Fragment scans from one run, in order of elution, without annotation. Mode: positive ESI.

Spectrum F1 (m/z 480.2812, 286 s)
{398.2758, 999}; {400.2736, 380}; {399.2786, 311}; {362.2966, 205}; {396.3405, 105}; {164.0870, 74};
{128.0813, 71}; {156.0795, 71}; {401.2769, 70}; {99.0150, 69}; {396.2062, 61}; {480.2837, 55};
{398.2028, 54}; {363.3015, 49}; {442.1555, 32}; {360.2304, 31}; {397.3449, 25}; {397.2137, 24};
{444.3048, 22}

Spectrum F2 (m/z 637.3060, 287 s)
{581.2422, 999}; {552.2712, 512}; {525.1783, 417}; {393.0800, 405}; {337.0145, 368}; {582.2453, 339};
{637.3055, 335}; {551.2639, 190}; {553.2746, 154}; {526.1826, 127}; {469.1133, 88}; {394.0834, 76};
{147.0938, 73}; {583.2501, 67}; {579.2585, 60}; {537.2478, 56}; {239.0323, 52}; {493.2563, 51};
{338.0185, 48}; {479.2412, 46}; {607.2545, 44}; {295.0974, 31}; {547.2368, 29}; {580.2624, 23};
{470.1183, 22}; {548.2384, 22}; {538.2507, 22}; {527.1849, 21}

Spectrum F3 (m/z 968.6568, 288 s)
{290.1270, 999}; {968.6550, 934}; {417.2330, 255}; {637.3051, 252}; {164.0860, 232}; {432.3023, 207};
{291.1298, 183}; {482.2798, 177}; {581.2421, 149}; {480.2813, 118}; {433.3067, 110}; {638.3071, 98};
{544.3369, 97}; {481.2853, 84}; {224.1484, 70}; {483.2828, 61}; {262.1306, 54}; {356.2547, 53};
{518.2566, 52}; {520.2553, 50}; {400.2737, 48}; {418.2378, 48}; {398.2743, 45}; {582.2447, 45};
{165.0888, 40}; {470.2815, 36}; {545.3389, 35}; {639.3112, 35}

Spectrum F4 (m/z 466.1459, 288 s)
{430.1677, 999}; {394.1900, 761}; {432.1653, 624}; {431.1712, 260}; {396.1879, 204}; {395.1932, 163};
{432.3027, 112}; {169.0344, 92}; {433.1680, 91}; {182.0438, 88}; {466.1452, 81}; {434.1639, 55};
{358.2117, 37}; {397.1905, 35}; {126.0113, 29}; {350.2957, 27}; {170.0413, 23}; {168.0276, 21}

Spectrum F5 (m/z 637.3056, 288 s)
{581.2418, 999}; {525.1777, 396}; {393.0798, 373}; {582.2452, 332}; {337.0150, 326}; {637.3054, 318};
{552.2712, 201}; {551.2632, 110}; {526.1816, 106}; {469.1143, 86}; {147.0935, 77}; {394.0838, 63};
{583.2476, 61}; {553.2742, 57}; {338.0180, 46}; {239.0316, 44}; {295.0976, 28}; {579.2582, 24};
{470.1184, 23}; {527.1840, 21}

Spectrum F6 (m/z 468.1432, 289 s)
{430.1679, 999}; {394.1900, 774}; {432.1652, 672}; {396.1875, 270}; {431.1716, 265}; {395.1936, 192};
{433.1681, 165}; {434.1639, 118}; {169.0345, 102}; {182.0435, 98}; {466.1456, 85}; {468.1423, 80};
{432.3032, 64}; {397.1906, 63}; {358.2115, 44}; {126.0112, 36}; {170.0418, 25}; {350.2978, 20}

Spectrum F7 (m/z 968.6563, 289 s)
{637.3060, 999}; {290.1271, 765}; {968.6556, 729}; {581.2423, 593}; {638.3098, 439}; {582.2462, 199};
{164.0855, 183}; {417.2330, 168}; {291.1307, 139}; {659.2877, 128}; {639.3106, 88}; {525.1779, 78};
{544.3366, 78}; {356.2521, 59}; {418.2374, 46}; {262.1307, 45}; {583.2485, 45}; {224.1490, 43};
{660.2896, 34}; {545.3419, 34}; {432.3024, 33}; {480.2816, 33}; {482.2798, 27}; {393.0805, 25};
{446.2965, 24}; {640.3158, 21}; {99.0152, 21}; {165.0879, 20}

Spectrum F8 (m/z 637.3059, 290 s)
{581.2419, 999}; {525.1780, 414}; {393.0795, 398}; {337.0147, 372}; {582.2451, 312}; {637.3049, 290};
{552.2707, 185}; {526.1818, 126}; {469.1140, 92}; {147.0939, 84}; {551.2642, 79}; {394.0829, 64};
{583.2478, 59}; {553.2745, 57}; {239.0321, 53}; {338.0187, 44}; {295.0988, 30}; {579.2587, 29};
{470.1173, 23}; {537.2481, 23}; {479.2415, 20}

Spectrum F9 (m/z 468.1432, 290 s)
{430.1678, 999}; {394.1901, 791}; {432.1654, 645}; {396.1878, 275}; {431.1711, 258}; {395.1931, 196};
{433.1682, 160}; {434.1633, 116}; {169.0346, 102}; {182.0438, 93}; {466.1454, 80}; {468.1427, 76};
{397.1902, 63}; {358.2114, 48}; {432.3036, 40}; {126.0115, 34}; {170.0410, 30}; {168.0266, 21}

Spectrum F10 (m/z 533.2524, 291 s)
{515.2414, 999}; {533.2525, 882}; {516.2449, 389}; {434.2361, 133}; {500.2170, 81}; {505.2574, 77};
{517.2479, 66}; {462.2309, 59}; {435.2397, 47}; {432.2389, 43}; {501.2216, 43}; {436.2340, 32};
{470.2131, 32}; {518.2338, 31}; {506.2590, 29}; {486.2027, 28}; {487.2461, 27}; {396.2597, 27};
{489.2614, 23}; {460.2340, 23}; {162.0906, 23}; {398.2577, 23}; {472.2154, 22}; {463.2358, 21};
{471.2499, 20}; {433.2444, 20}

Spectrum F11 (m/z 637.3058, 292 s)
{581.2415, 999}; {525.1780, 400}; {393.0796, 390}; {337.0146, 365}; {582.2447, 349}; {637.3046, 309};
{526.1810, 122}; {469.1130, 97}; {147.0936, 90}; {551.2638, 82}; {394.0831, 66}; {583.2471, 61};
{552.2695, 58}; {239.0318, 51}; {338.0176, 46}; {295.0988, 30}; {470.1188, 22}

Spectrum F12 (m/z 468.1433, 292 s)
{430.1678, 999}; {394.1901, 808}; {432.1653, 640}; {396.1874, 279}; {431.1714, 253}; {395.1932, 202};
{433.1684, 151}; {434.1630, 124}; {169.0345, 101}; {182.0435, 99}; {468.1428, 78}; {466.1460, 76};
{397.1902, 67}; {432.3037, 45}; {358.2117, 44}; {126.0113, 35}; {170.0406, 32}; {168.0267, 24};
{350.2975, 21}

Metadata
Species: Moorena bouillonii
Acquired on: impact HD
Extract: dichloromethane-methanol (2:1)
Material: cyanobacterial biomass
Setting: Guam
Latitude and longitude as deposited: 13.44 N, 144.64 E
Shrimp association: shrimp
Title: Moorena bouillonii extracts
Repository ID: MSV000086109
